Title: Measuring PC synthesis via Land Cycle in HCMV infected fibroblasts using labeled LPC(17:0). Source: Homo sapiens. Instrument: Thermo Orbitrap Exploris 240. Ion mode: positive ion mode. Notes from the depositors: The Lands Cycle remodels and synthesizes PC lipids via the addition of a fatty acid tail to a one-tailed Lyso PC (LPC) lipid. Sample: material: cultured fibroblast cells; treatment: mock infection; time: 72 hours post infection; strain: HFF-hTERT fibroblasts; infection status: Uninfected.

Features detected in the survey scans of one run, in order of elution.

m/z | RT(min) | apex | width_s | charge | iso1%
746.6651 | 8.67 | 1.5e5 | 4 | 1 | 49
605.5116 | 8.67 | 1.3e5 | 6 | 1 | 35
684.6495 | 8.67 | 1.2e5 | 8 | 1 | 55
600.5559 | 8.67 | 9.5e4 | 9 | - | -
760.6213 | 8.67 | 8.7e4 | 5 | 1 | 72
852.6458 | 8.67 | 6.3e4 | 11 | - | -
410.3476 | 8.67 | 5.6e4 | 5 | - | -
816.5742 | 8.67 | 4.7e4 | 6 | - | -
721.5945 | 8.68 | 8.3e4 | 4 | - | -
875.6551 | 8.68 | 7.6e4 | 29 | - | -
874.7480 | 8.68 | 6.5e4 | 15 | - | -
844.6053 | 8.68 | 5.0e4 | 8 | - | -
784.6208 | 8.69 | 3.0e5 | 9 | 1 | 47
790.6547 | 8.69 | 1.6e5 | 14 | - | -
892.7591 | 8.69 | 7.0e4 | 6 | 1 | 66
704.5147 | 8.69 | 5.7e4 | 9 | - | -
772.2731 | 8.69 | 4.8e4 | 4 | - | -
808.6656 | 8.71 | 1.9e5 | 7 | 1 | 65
806.6031 | 8.71 | 1.2e5 | 7 | 1 | 62
654.6181 | 8.71 | 8.0e4 | 5 | - | -
672.6287 | 8.71 | 5.6e4 | 6 | - | -
277.1797 | 8.72 | 5.8e4 | 40 | - | -
429.0887 | 8.72 | 4.8e4 | 6 | - | -
335.2792 | 8.72 | 4.7e4 | 8 | - | -
892.6779 | 8.73 | 3.4e5 | 19 | 1 | 58
846.6805 | 8.73 | 1.2e5 | 9 | 1 | 62
548.5038 | 8.73 | 1.1e5 | 3 | - | -
922.7690 | 8.73 | 7.9e4 | 4 | 1 | 72
706.6128 | 8.75 | 2.6e5 | 4 | 1 | 50
689.5865 | 8.75 | 8.4e4 | 3 | - | -
830.6027 | 8.75 | 7.2e4 | 16 | - | -
631.5268 | 8.75 | 5.5e4 | 5 | - | -
402.2083 | 8.75 | 5.4e4 | 23 | - | -
686.4388 | 8.75 | 4.9e4 | 9 | - | -
814.7113 | 8.76 | 3.0e5 | 4 | - | -
836.6936 | 8.76 | 2.2e5 | 4 | - | -
489.4154 | 8.76 | 5.6e4 | 25 | - | -
791.6582 | 8.78 | 1.1e5 | 15 | - | -
642.6180 | 8.78 | 1.0e5 | 4 | - | -
660.6288 | 8.78 | 1.0e5 | 3 | - | -
514.3949 | 8.78 | 6.0e4 | 11 | - | -
551.3711 | 8.78 | 5.1e4 | 6 | - | -
802.6315 | 8.79 | 5.0e5 | 7 | 1 | 53
824.6132 | 8.79 | 1.7e5 | 6 | 1 | 69
853.6546 | 8.79 | 1.5e5 | 10 | - | -
803.7006 | 8.79 | 1.2e5 | 7 | - | -
874.6517 | 8.79 | 1.2e5 | 33 | - | -
851.6709 | 8.79 | 1.1e5 | 20 | - | -
1442.4019 | 8.79 | 8.8e4 | 3 | - | -
990.6458 | 8.79 | 7.3e4 | 6 | - | -
880.6769 | 8.79 | 6.2e4 | 10 | - | -
898.6398 | 8.79 | 5.5e4 | 12 | - | -
905.6680 | 8.80 | 5.7e5 | 13 | 1 | 59
721.5947 | 8.80 | 4.8e5 | 4 | 1 | 47
749.7292 | 8.80 | 2.9e5 | 3 | 1 | 49
681.6021 | 8.80 | 2.5e5 | 4 | 1 | 33
800.7330 | 8.80 | 2.3e5 | 3 | 1 | 39
973.6557 | 8.80 | 1.8e5 | 10 | 1 | 53
841.6962 | 8.80 | 1.5e5 | 8 | - | -
899.6512 | 8.80 | 1.3e5 | 11 | - | -
748.7339 | 8.80 | 9.9e4 | 6 | - | -
963.6267 | 8.80 | 7.7e4 | 13 | - | -
666.6504 | 8.80 | 7.6e4 | 3 | - | -
846.5943 | 8.80 | 7.3e4 | 5 | - | -
856.6179 | 8.80 | 7.3e4 | 4 | - | -
716.6396 | 8.82 | 3.3e5 | 4 | 1 | 45
648.6094 | 8.82 | 2.5e5 | 4 | 1 | 52
895.6392 | 8.82 | 2.4e5 | 11 | 1 | 47
922.6584 | 8.82 | 2.0e5 | 14 | 1 | 69
586.5920 | 8.82 | 1.8e5 | 3 | - | -
834.6362 | 8.82 | 1.7e5 | 7 | 1 | 41
709.7177 | 8.82 | 1.4e5 | 3 | - | -
838.1824 | 8.82 | 1.3e5 | 6 | - | -
664.6236 | 8.82 | 1.2e5 | 5 | - | -
967.6386 | 8.82 | 1.0e5 | 9 | - | -
798.6811 | 8.82 | 6.4e4 | 14 | - | -
850.6284 | 8.83 | 1.8e5 | 7 | - | -
826.7121 | 8.83 | 1.2e5 | 2 | - | -
1235.3613 | 8.83 | 1.0e5 | 3 | 1 | 112
848.6939 | 8.83 | 1.0e5 | 7 | - | -
740.6395 | 8.83 | 8.0e4 | 16 | - | -
575.5011 | 8.83 | 7.6e4 | 3 | - | -
663.4956 | 8.84 | 6.0e5 | 5 | 1 | 49
426.3658 | 8.84 | 5.4e5 | 6 | 1 | 16
828.6467 | 8.84 | 4.7e5 | 7 | 1 | 71
724.6445 | 8.84 | 4.3e5 | 5 | 1 | 34
669.5770 | 8.84 | 3.5e5 | 4 | - | -
625.5396 | 8.84 | 1.5e5 | 6 | - | -
715.5089 | 8.84 | 1.3e5 | 5 | - | -
872.6108 | 8.84 | 1.2e5 | 5 | - | -
907.6744 | 8.84 | 1.2e5 | 11 | - | -
577.5168 | 8.84 | 1.1e5 | 5 | - | -
918.6934 | 8.84 | 1.0e5 | 19 | 1 | 80
732.4990 | 8.84 | 8.6e4 | 5 | - | -
935.6474 | 8.84 | 7.5e4 | 10 | - | -
225.1961 | 8.84 | 7.2e4 | 49 | - | -
427.8290 | 8.84 | 5.4e4 | 7 | - | -
640.5508 | 8.84 | 4.8e4 | 5 | - | -
669.5429 | 8.86 | 1.1e5 | 3 | - | -
536.1653 | 8.86 | 9.6e4 | 30 | - | -
527.3197 | 8.86 | 8.5e4 | 12 | - | -
264.2684 | 8.86 | 7.2e4 | 6 | - | -
735.7332 | 8.87 | 6.0e5 | 4 | 1 | 48
696.6059 | 8.87 | 5.8e5 | 4 | 1 | 48
686.5841 | 8.87 | 4.7e5 | 4 | 1 | 52
612.6076 | 8.87 | 4.6e5 | 4 | 1 | 57
863.6962 | 8.87 | 3.9e5 | 12 | 1 | 62
1318.2326 | 8.87 | 3.5e5 | 3 | 1 | 89
707.7020 | 8.87 | 2.6e5 | 4 | - | -
692.6352 | 8.87 | 2.5e5 | 3 | 1 | 27
692.6656 | 8.87 | 2.1e5 | 4 | 1 | 60
1295.1441 | 8.87 | 2.1e5 | 3 | - | -
673.6296 | 8.87 | 2.0e5 | 4 | - | -
738.5975 | 8.87 | 1.7e5 | 4 | - | -
761.7293 | 8.87 | 1.6e5 | 6 | - | -
810.6362 | 8.87 | 1.5e5 | 11 | 1 | 54
793.7551 | 8.87 | 1.1e5 | 4 | - | -
733.6982 | 8.87 | 1.1e5 | 4 | - | -
857.6815 | 8.87 | 1.0e5 | 14 | - | -
900.6542 | 8.87 | 9.1e4 | 11 | - | -
282.2790 | 8.87 | 7.6e4 | 13 | - | -
429.0887 | 8.87 | 5.5e4 | 18 | - | -
1267.1487 | 8.89 | 4.1e5 | 4 | 1 | 69
774.7483 | 8.89 | 2.8e5 | 4 | - | -
850.6673 | 8.89 | 1.5e5 | 21 | - | -
830.6628 | 8.89 | 1.3e5 | 14 | 1 | 59
712.5806 | 8.89 | 1.2e5 | 6 | - | -
747.7331 | 8.89 | 1.1e5 | 5 | - | -
688.6404 | 8.89 | 1.0e5 | 3 | - | -
721.7174 | 8.89 | 9.6e4 | 7 | - | -
931.6831 | 8.89 | 6.5e4 | 6 | - | -
399.3663 | 8.89 | 6.2e4 | 35 | - | -
341.3048 | 8.90 | 6.6e5 | 6 | 1 | 20
597.5452 | 8.90 | 1.2e5 | 5 | - | -
663.5333 | 8.90 | 1.1e5 | 5 | - | -
628.5873 | 8.90 | 9.7e4 | 3 | - | -
719.5778 | 8.90 | 5.2e4 | 9 | - | -
1216.0642 | 8.91 | 5.8e5 | 3 | 1 | 81
656.6184 | 8.91 | 5.8e5 | 3 | 1 | 52
313.2736 | 8.91 | 4.6e5 | 5 | 1 | 16
742.6715 | 8.91 | 2.5e5 | 5 | - | -
687.5139 | 8.91 | 2.0e5 | 4 | 1 | 52
658.5782 | 8.91 | 1.4e5 | 4 | - | -
641.5821 | 8.91 | 1.3e5 | 3 | - | -
679.4301 | 8.91 | 1.2e5 | 3 | - | -
780.5506 | 8.91 | 1.2e5 | 5 | - | -
1009.8032 | 8.91 | 1.2e5 | 3 | - | -
1244.0603 | 8.91 | 1.1e5 | 4 | - | -
677.4851 | 8.91 | 1.1e5 | 3 | - | -
521.3667 | 8.91 | 6.5e4 | 25 | - | -
766.6550 | 8.93 | 1.6e5 | 12 | 1 | 51
696.6494 | 8.93 | 1.5e5 | 5 | - | -
856.6781 | 8.93 | 1.4e5 | 16 | - | -
784.6656 | 8.93 | 1.4e5 | 7 | 1 | 67
824.6968 | 8.93 | 1.1e5 | 11 | - | -
850.7480 | 8.93 | 7.4e4 | 16 | - | -
776.6522 | 8.93 | 6.6e4 | 9 | - | -
809.6500 | 8.93 | 5.6e4 | 9 | - | -
302.3052 | 8.93 | 5.5e4 | 8 | - | -
685.5159 | 8.93 | 4.8e4 | 7 | - | -
894.6936 | 8.94 | 3.6e5 | 20 | 1 | 68
579.5820 | 8.94 | 3.5e5 | 3 | 1 | 27
680.7019 | 8.94 | 1.2e5 | 3 | - | -
852.6460 | 8.94 | 1.0e5 | 6 | - | -
876.6829 | 8.94 | 6.0e4 | 24 | - | -
676.6597 | 8.94 | 5.7e4 | 3 | - | -
503.4137 | 8.94 | 5.4e4 | 21 | - | -
606.6182 | 8.95 | 3.5e5 | 4 | 1 | 52
826.6681 | 8.95 | 1.7e5 | 21 | 1 | 54
603.5329 | 8.95 | 1.0e5 | 5 | - | -
563.5397 | 8.95 | 8.6e4 | 3 | - | -
531.4624 | 8.95 | 5.1e4 | 6 | - | -
669.5427 | 8.97 | 2.3e5 | 4 | 1 | 48
748.6805 | 8.97 | 1.4e5 | 6 | 1 | 55
601.4862 | 8.97 | 8.7e4 | 31 | - | -
724.6810 | 8.98 | 3.9e5 | 5 | 1 | 43
664.5873 | 8.98 | 3.2e5 | 4 | 1 | 52
668.6551 | 8.98 | 2.4e5 | 4 | 1 | 45
646.6108 | 8.98 | 1.8e5 | 3 | 1 | 44
339.2893 | 8.98 | 1.2e5 | 7 | - | -
840.7018 | 8.98 | 9.4e4 | 16 | - | -
876.7642 | 8.98 | 9.3e4 | 15 | - | -
896.6996 | 8.98 | 7.8e4 | 15 | - | -
661.5167 | 8.98 | 7.7e4 | 3 | - | -
645.5426 | 8.99 | 5.7e5 | 5 | 1 | 47
605.5503 | 8.99 | 4.3e5 | 6 | 1 | 38
656.6338 | 8.99 | 3.3e5 | 4 | 1 | 54
674.6440 | 8.99 | 3.2e5 | 4 | 1 | 57
696.6259 | 8.99 | 2.0e5 | 5 | 1 | 49
691.5269 | 8.99 | 1.7e5 | 6 | 1 | 58
668.5821 | 8.99 | 1.2e5 | 10 | 1 | 41
775.7643 | 8.99 | 8.3e4 | 4 | - | -
710.6655 | 8.99 | 6.8e4 | 3 | - | -
848.6963 | 8.99 | 5.7e4 | 8 | - | -
743.5402 | 8.99 | 5.2e4 | 4 | - | -
740.6758 | 9.01 | 4.6e5 | 7 | 1 | 54
752.6755 | 9.01 | 1.5e5 | 7 | 1 | 48
733.7542 | 9.01 | 7.3e4 | 5 | - | -
402.2083 | 9.01 | 5.3e4 | 12 | - | -
817.7153 | 9.02 | 6.2e5 | 11 | 1 | 65
632.6339 | 9.02 | 5.8e5 | 5 | 1 | 44
509.4564 | 9.02 | 4.8e5 | 5 | 1 | 29
830.7184 | 9.02 | 2.0e5 | 16 | - | -
792.6705 | 9.02 | 1.9e5 | 18 | - | -
839.6982 | 9.02 | 1.4e5 | 12 | - | -
654.6157 | 9.02 | 1.0e5 | 3 | - | -
877.7670 | 9.02 | 6.2e4 | 11 | - | -
772.2730 | 9.04 | 5.5e5 | 4 | 1 | 65
672.6261 | 9.04 | 3.5e5 | 4 | 1 | 47
752.7679 | 9.04 | 1.0e5 | 4 | - | -
810.6810 | 9.04 | 5.3e4 | 6 | - | -
762.2167 | 9.04 | 5.3e4 | 16 | - | -
658.6108 | 9.05 | 5.9e5 | 4 | 1 | 47
737.7490 | 9.05 | 2.8e5 | 4 | 1 | 46
786.6362 | 9.05 | 1.7e5 | 9 | 1 | 71
840.7275 | 9.05 | 1.6e5 | 5 | 1 | 44
862.7096 | 9.05 | 1.4e5 | 4 | 1 | 64
808.6183 | 9.05 | 7.3e4 | 8 | 1 | 76
676.6401 | 9.05 | 6.6e4 | 3 | - | -
642.6031 | 9.05 | 6.3e4 | 6 | - | -
593.5979 | 9.05 | 5.2e4 | 35 | - | -
829.7149 | 9.06 | 3.7e5 | 16 | - | -
802.6679 | 9.06 | 1.3e5 | 18 | - | -
607.5661 | 9.06 | 1.1e5 | 4 | - | -
793.6740 | 9.06 | 8.9e4 | 31 | - | -
708.6285 | 9.06 | 7.9e4 | 7 | 1 | 56
647.5591 | 9.06 | 7.1e4 | 10 | - | -
882.6933 | 9.06 | 6.0e4 | 21 | - | -
831.7213 | 9.06 | 5.5e4 | 17 | - | -
1519.4212 | 9.06 | 5.4e4 | 3 | - | -
851.6967 | 9.08 | 7.6e4 | 12 | - | -
662.6444 | 9.09 | 4.0e5 | 4 | 1 | 45
644.6338 | 9.10 | 4.5e5 | 4 | 1 | 44
834.6339 | 9.10 | 9.7e4 | 7 | 1 | 53
763.7645 | 9.10 | 9.6e4 | 3 | 1 | 55
671.5585 | 9.10 | 7.3e4 | 7 | 1 | 58
845.6815 | 9.12 | 2.3e5 | 19 | 1 | 36
812.6523 | 9.12 | 2.0e5 | 7 | 1 | 51
666.6031 | 9.12 | 1.2e5 | 7 | 1 | 38
803.6715 | 9.12 | 6.0e4 | 20 | - | -
628.5874 | 9.13 | 8.5e4 | 5 | - | -
856.6159 | 9.13 | 4.9e4 | 5 | - | -
684.6277 | 9.15 | 4.2e5 | 7 | 1 | 58
649.5917 | 9.15 | 3.7e5 | 4 | 1 | 52
593.5503 | 9.15 | 2.5e5 | 5 | 1 | 45
633.5427 | 9.15 | 2.2e5 | 4 | 1 | 37
712.6809 | 9.15 | 1.4e5 | 5 | 1 | 39
689.5840 | 9.15 | 9.2e4 | 4 | - | -
768.7224 | 9.15 | 6.0e4 | 3 | - | -
844.6782 | 9.16 | 4.7e5 | 19 | - | -
912.7849 | 9.16 | 4.9e4 | 3 | - | -
631.6134 | 9.17 | 7.3e4 | 3 | - | -
906.2581 | 9.19 | 5.8e5 | 5 | 1 | 92
638.6445 | 9.20 | 1.1e5 | 4 | 1 | 42
853.6862 | 9.20 | 8.2e4 | 21 | - | -
830.6627 | 9.23 | 5.3e5 | 7 | 1 | 61
852.6443 | 9.23 | 2.2e5 | 6 | 1 | 56
874.6261 | 9.23 | 1.1e5 | 5 | 1 | 54
852.6832 | 9.24 | 1.5e5 | 22 | - | -
405.2101 | 9.24 | 5.3e4 | 47 | - | -
856.6778 | 9.25 | 1.7e5 | 6 | 1 | 53
737.7489 | 9.27 | 5.0e5 | 4 | 1 | 52
614.6233 | 9.27 | 4.4e5 | 4 | 1 | 47
776.7640 | 9.27 | 2.3e5 | 4 | - | -
1322.2644 | 9.27 | 2.1e5 | 3 | 1 | 88
694.6815 | 9.27 | 1.8e5 | 4 | 1 | 46
740.6135 | 9.27 | 1.6e5 | 4 | 1 | 38
697.6264 | 9.27 | 1.4e5 | 4 | - | -
694.6507 | 9.27 | 1.4e5 | 4 | - | -
730.5845 | 9.27 | 1.1e5 | 3 | - | -
723.7331 | 9.27 | 9.3e4 | 3 | - | -
749.7487 | 9.27 | 9.2e4 | 4 | - | -
795.7707 | 9.27 | 8.3e4 | 4 | - | -
1030.8029 | 9.27 | 6.6e4 | 5 | - | -
1056.8202 | 9.27 | 6.3e4 | 3 | - | -
878.6601 | 9.27 | 6.1e4 | 4 | - | -
715.6000 | 9.27 | 5.3e4 | 3 | - | -
529.4139 | 9.27 | 4.7e4 | 4 | - | -
688.5999 | 9.28 | 3.1e5 | 4 | 1 | 41
709.7174 | 9.28 | 1.6e5 | 4 | 1 | 44
763.7450 | 9.28 | 1.4e5 | 4 | - | -
675.6455 | 9.28 | 1.4e5 | 4 | - | -
716.6322 | 9.28 | 1.3e5 | 4 | - | -
791.7762 | 9.28 | 1.1e5 | 3 | - | -
1048.8139 | 9.28 | 8.7e4 | 3 | - | -
757.6032 | 9.28 | 8.5e4 | 3 | - | -
507.3656 | 9.28 | 6.1e4 | 27 | - | -
209.2012 | 9.28 | 4.7e4 | 22 | - | -
679.4302 | 9.30 | 2.6e5 | 4 | 1 | 35
780.5505 | 9.30 | 1.7e5 | 5 | 1 | 48
879.7019 | 9.30 | 9.6e4 | 17 | - | -
805.7352 | 9.30 | 7.8e4 | 4 | - | -
804.7361 | 9.30 | 7.2e4 | 3 | - | -
768.6707 | 9.30 | 5.7e4 | 19 | - | -
698.6417 | 9.32 | 5.0e5 | 4 | 1 | 52
777.7799 | 9.32 | 1.9e5 | 4 | 1 | 54
702.6560 | 9.32 | 5.6e4 | 3 | - | -
691.5266 | 9.34 | 3.4e5 | 6 | 1 | 42
743.5402 | 9.34 | 1.1e5 | 7 | - | -
692.6181 | 9.34 | 7.3e4 | 3 | - | -
605.5491 | 9.34 | 5.9e4 | 8 | - | -
410.3476 | 9.34 | 5.2e4 | 25 | - | -
532.4481 | 9.34 | 4.9e4 | 24 | - | -
752.6754 | 9.35 | 2.3e5 | 5 | 1 | 32
878.6987 | 9.35 | 1.4e5 | 21 | - | -
653.5708 | 9.35 | 1.2e5 | 5 | - | -
828.6840 | 9.35 | 1.1e5 | 30 | 1 | 69
865.7117 | 9.35 | 5.4e4 | 15 | - | -
856.7220 | 9.35 | 4.9e4 | 5 | - | -
770.7025 | 9.36 | 5.1e5 | 4 | 1 | 48
1267.1727 | 9.36 | 4.2e5 | 3 | - | -
843.7303 | 9.36 | 4.0e5 | 12 | 1 | 51
1300.1231 | 9.36 | 4.0e5 | 3 | 1 | 64
686.6088 | 9.36 | 3.3e5 | 4 | 1 | 54
896.7094 | 9.36 | 2.6e5 | 19 | 1 | 62
784.7178 | 9.36 | 2.1e5 | 4 | 1 | 47
697.6079 | 9.36 | 1.9e5 | 6 | 1 | 27
920.7091 | 9.36 | 1.4e5 | 21 | 1 | 52
777.5155 | 9.36 | 1.3e5 | 4 | - | -
851.5197 | 9.36 | 8.9e4 | 3 | - | -
800.5230 | 9.36 | 7.9e4 | 3 | - | -
813.6192 | 9.36 | 7.5e4 | 7 | - | -
420.2188 | 9.36 | 7.5e4 | 21 | - | -
620.5608 | 9.36 | 7.4e4 | 6 | - | -
660.5925 | 9.36 | 4.9e4 | 34 | - | -
698.6648 | 9.38 | 5.7e5 | 4 | 1 | 45
724.6807 | 9.38 | 4.4e5 | 5 | 1 | 64
669.6135 | 9.38 | 3.9e5 | 4 | - | -
625.5764 | 9.38 | 3.8e5 | 4 | 1 | 47
705.5163 | 9.38 | 3.5e5 | 4 | 1 | 39
732.5353 | 9.38 | 2.8e5 | 4 | 1 | 30
783.5324 | 9.38 | 2.5e5 | 5 | 1 | 43
691.5642 | 9.38 | 2.4e5 | 5 | 1 | 42
656.6181 | 9.38 | 2.2e5 | 4 | 1 | 53
1037.8342 | 9.38 | 2.1e5 | 4 | 1 | 70
769.7068 | 9.38 | 1.5e5 | 4 | - | -
709.5282 | 9.38 | 1.5e5 | 3 | - | -
713.5463 | 9.38 | 1.3e5 | 3 | - | -
812.7497 | 9.38 | 1.1e5 | 3 | - | -
767.5067 | 9.38 | 8.8e4 | 3 | - | -
1023.7456 | 9.38 | 7.7e4 | 4 | - | -
794.6861 | 9.38 | 6.2e4 | 13 | 1 | 58
874.6517 | 9.38 | 6.2e4 | 7 | - | -
845.5022 | 9.38 | 6.0e4 | 3 | - | -
812.6966 | 9.38 | 5.5e4 | 4 | - | -
912.7642 | 9.38 | 5.3e4 | 16 | - | -
792.5651 | 9.38 | 5.1e4 | 11 | - | -
814.7103 | 9.39 | 9.2e4 | 4 | - | -
773.5032 | 9.39 | 9.1e4 | 3 | - | -
490.3162 | 9.39 | 8.4e4 | 3 | - | -
832.7016 | 9.39 | 6.7e4 | 6 | - | -
822.6721 | 9.39 | 6.4e4 | 15 | - | -
658.5886 | 9.39 | 5.8e4 | 15 | - | -
1383.3996 | 9.39 | 5.0e4 | 3 | - | -
846.2911 | 9.40 | 5.0e5 | 4 | 1 | 60
928.7584 | 9.40 | 9.5e4 | 12 | 1 | 72
845.7368 | 9.40 | 8.1e4 | 11 | - | -
835.2379 | 9.40 | 5.1e4 | 31 | - | -
674.6416 | 9.43 | 2.5e5 | 4 | 1 | 42
753.7799 | 9.43 | 1.6e5 | 3 | - | -
696.6859 | 9.43 | 5.9e4 | 4 | - | -
815.6716 | 9.45 | 5.2e4 | 7 | - | -
736.6597 | 9.45 | 4.9e4 | 4 | - | -
766.5804 | 9.46 | 5.1e4 | 35 | - | -
678.6757 | 9.47 | 8.8e4 | 4 | - | -
660.6653 | 9.47 | 6.7e4 | 5 | - | -
685.6333 | 9.47 | 5.9e4 | 12 | - | -
696.6134 | 9.49 | 1.3e5 | 12 | 1 | 41
814.6680 | 9.49 | 1.1e5 | 7 | - | -
385.3465 | 9.49 | 6.6e4 | 5 | - | -
836.6494 | 9.49 | 5.3e4 | 6 | - | -
689.5839 | 9.49 | 4.9e4 | 4 | - | -
646.6496 | 9.50 | 2.8e5 | 3 | 1 | 38
664.6602 | 9.50 | 2.1e5 | 5 | 1 | 49
686.6424 | 9.50 | 1.5e5 | 4 | 1 | 43
765.7802 | 9.50 | 6.1e4 | 4 | - | -
884.7092 | 9.50 | 6.0e4 | 23 | - | -
980.2771 | 9.51 | 4.6e5 | 4 | 1 | 84
855.7021 | 9.51 | 5.3e4 | 24 | - | -
651.6072 | 9.53 | 5.6e4 | 3 | - | -
841.7450 | 9.54 | 8.3e4 | 4 | 2 | 136
402.2083 | 9.54 | 4.9e4 | 58 | - | -
780.7070 | 9.56 | 8.9e4 | 11 | 1 | 53
725.6390 | 9.56 | 5.0e4 | 5 | - | -
509.4564 | 9.57 | 2.7e5 | 6 | 1 | 36
719.5582 | 9.57 | 9.8e4 | 5 | 1 | 43
804.6836 | 9.57 | 5.0e4 | 16 | 1 | 53
840.6833 | 9.57 | 5.0e4 | 8 | - | -
768.7069 | 9.58 | 3.8e5 | 6 | 1 | 49
537.4877 | 9.58 | 1.3e5 | 5 | 1 | 46
742.6826 | 9.58 | 5.5e4 | 6 | - | -
881.7177 | 9.58 | 4.7e4 | 30 | - | -
830.6996 | 9.60 | 9.6e4 | 26 | - | -
854.6991 | 9.60 | 8.7e4 | 29 | - | -
922.7252 | 9.60 | 8.3e4 | 22 | - | -
856.7226 | 9.60 | 7.6e4 | 4 | - | -
846.6944 | 9.60 | 6.9e4 | 12 | 1 | 51
740.7125 | 9.60 | 6.7e4 | 4 | - | -
699.5957 | 9.64 | 7.4e4 | 4 | - | -
858.6936 | 9.64 | 6.9e4 | 5 | - | -
